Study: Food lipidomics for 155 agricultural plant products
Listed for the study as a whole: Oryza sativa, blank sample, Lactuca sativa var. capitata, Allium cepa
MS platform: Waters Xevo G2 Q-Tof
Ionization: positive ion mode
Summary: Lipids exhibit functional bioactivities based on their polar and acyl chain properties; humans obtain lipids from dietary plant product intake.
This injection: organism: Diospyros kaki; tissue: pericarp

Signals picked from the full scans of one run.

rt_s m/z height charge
733 427.387 3.6e2 -
734 1248.105 4.2e2 -
734 111.090 6.6e2 -
734 1018.839 5.3e2 -
735 171.152 4.4e2 -
735 1206.050 8.1e2 -
735 1016.878 7.2e2 -
735 1018.881 3.4e2 -
735 1205.062 7.4e2 -
735 1232.072 5.7e2 -
735 151.126 3.7e2 -
735 301.214 3.7e2 -
736 169.135 9.2e2 -
736 171.137 6.7e2 -
736 1017.856 7.2e2 -
736 151.121 5.1e2 -
736 167.035 4.8e2 -
736 125.108 4.7e2 -
736 392.284 4.8e2 -
736 789.659 4.6e2 -
736 128.106 4.6e2 -
737 129.104 4.4e2 -
737 1207.081 4.2e2 -
737 111.093 5.1e2 -
738 1246.115 3.7e2 -
738 190.958 1.0e3 -
739 188.957 9.6e2 -
739 251.187 3.8e2 -
739 789.670 4.1e2 -
740 171.149 4.6e2 -
740 125.104 4.1e2 -
740 209.083 3.5e2 -
740 169.133 1.0e3 -
740 111.095 5.3e2 -
740 183.144 4.0e2 -
741 207.165 3.9e2 -
741 1016.854 8.6e2 -
741 167.041 4.5e2 -
741 114.090 4.2e2 -
741 392.287 4.3e2 -
741 151.121 3.7e2 -
741 114.093 3.3e2 -
742 279.161 5.2e2 -
742 167.033 5.4e2 -
742 137.110 4.4e2 -
742 427.377 4.1e2 -
742 111.092 4.9e2 -
742 279.157 4.5e2 -
743 139.120 3.4e2 -
743 155.114 3.6e2 -
743 183.147 4.3e2 -
744 188.960 7.1e2 -
744 789.636 3.5e2 -
745 129.102 4.8e2 -
746 427.368 3.9e2 -
746 1016.845 5.6e2 -
746 1017.870 4.6e2 -
747 147.932 9.5e2 -
748 279.159 5.1e2 -
748 111.094 3.9e2 -
748 155.119 3.5e2 -
748 517.293 3.2e2 -
748 125.111 4.5e2 -
748 279.154 3.5e2 -
748 170.126 7.0e2 -
749 190.964 4.5e2 -
749 427.379 4.4e2 -
750 149.024 6.5e2 -
750 251.182 3.6e2 -
750 167.030 3.2e2 -
750 1016.862 5.2e2 -
750 151.126 6.7e2 -
751 171.151 4.5e2 -
751 1016.849 4.3e2 -
751 137.109 3.6e2 -
752 111.093 4.3e2 -
752 139.124 3.7e2 -
752 169.130 6.4e2 -
752 129.103 6.3e2 -
752 1016.827 3.3e2 -
753 301.216 3.6e2 -
753 171.145 7.3e2 -
754 149.934 5.3e2 -
754 199.165 4.8e2 -
754 183.147 5.3e2 -
754 391.296 5.1e2 -
755 170.134 7.9e2 -
755 392.287 4.0e2 -
755 170.128 1.0e3 1
756 142.123 3.4e2 -
756 129.103 4.4e2 -
756 111.090 4.8e2 -
758 147.930 7.6e2 -
759 171.149 7.4e2 -
759 207.155 5.3e2 -
759 190.952 5.3e2 -
759 714.490 3.3e2 -
759 125.109 4.9e2 -
760 183.148 4.6e2 -
760 171.154 4.7e2 -
760 137.106 3.9e2 -
761 114.093 3.3e2 -
761 155.120 3.6e2 -
762 125.104 3.6e2 -
763 208.140 3.4e2 -
764 190.959 9.8e2 -
764 151.125 3.3e2 -
765 188.958 9.8e2 -
765 111.092 4.7e2 -
767 171.144 7.2e2 -
767 391.283 5.8e2 -
767 114.092 3.7e2 -
767 234.056 3.5e2 -
768 171.148 4.4e2 -
769 170.128 7.7e2 -
769 169.131 5.1e2 -
770 234.060 4.7e2 -
770 541.868 4.0e2 -
770 481.818 9.3e2 -
770 453.785 3.5e2 -
770 128.106 4.5e2 -
770 151.119 3.2e2 -
771 190.957 9.2e2 -
772 215.026 4.5e2 -
772 151.123 3.8e2 -
772 149.933 8.2e2 -
772 118.087 4.2e2 -
774 171.149 5.9e2 -
775 169.136 4.3e2 -
777 169.136 3.6e2 -
778 139.048 3.8e2 -
779 149.936 8.1e2 -
779 186.043 4.6e2 -
780 171.149 5.9e2 -
781 169.131 4.5e2 -
781 186.043 3.6e2 -
782 170.131 5.3e2 -
782 171.153 3.3e2 -
783 190.960 7.4e2 -
784 144.983 4.7e2 -
784 169.135 3.6e2 -
785 147.935 7.7e2 -
785 200.058 4.1e2 -
785 139.124 5.8e2 -
786 190.958 8.2e2 -
786 171.145 3.8e2 -
786 170.128 5.1e2 -
786 182.984 3.4e2 -
787 149.932 1.0e3 -
787 171.149 7.7e2 -
787 169.133 4.3e2 -
788 144.987 3.4e2 -
788 144.980 4.8e2 -
789 147.932 8.7e2 -
790 197.003 3.9e2 -
790 151.124 3.5e2 -
791 147.936 5.3e2 -
791 147.929 5.8e2 -
792 171.152 4.5e2 -
794 118.086 3.6e2 -
795 155.113 6.3e2 -
795 170.132 7.2e2 -
796 147.936 7.0e2 -
798 197.004 4.9e2 -
800 169.133 3.6e2 -
802 197.006 6.7e2 -
802 103.956 3.2e2 -
802 190.957 9.2e2 -
803 103.959 3.8e2 -
803 188.961 6.6e2 -
803 190.961 5.9e2 -
804 171.150 4.4e2 -
804 391.280 3.6e2 -
805 149.923 4.4e2 -
806 147.934 1.0e3 -
807 190.961 3.9e2 -
808 188.955 9.6e2 -
808 146.982 9.5e2 -
808 171.152 5.8e2 -
809 170.131 5.1e2 -
809 190.954 6.9e2 -
809 190.958 7.4e2 -
810 149.933 1.0e3 -
810 170.134 5.3e2 -
810 197.004 3.7e2 -
812 171.149 4.8e2 -
812 170.129 3.8e2 -
813 190.960 7.7e2 -
813 188.953 4.9e2 -
813 146.987 5.1e2 -
813 170.131 5.0e2 -
813 103.958 3.5e2 -
814 147.927 8.9e2 -
814 170.126 3.4e2 -
815 171.150 7.3e2 -
817 146.980 1.0e3 -
817 169.133 4.3e2 -
817 149.925 4.0e2 -
818 147.932 9.3e2 -
818 146.983 7.4e2 -
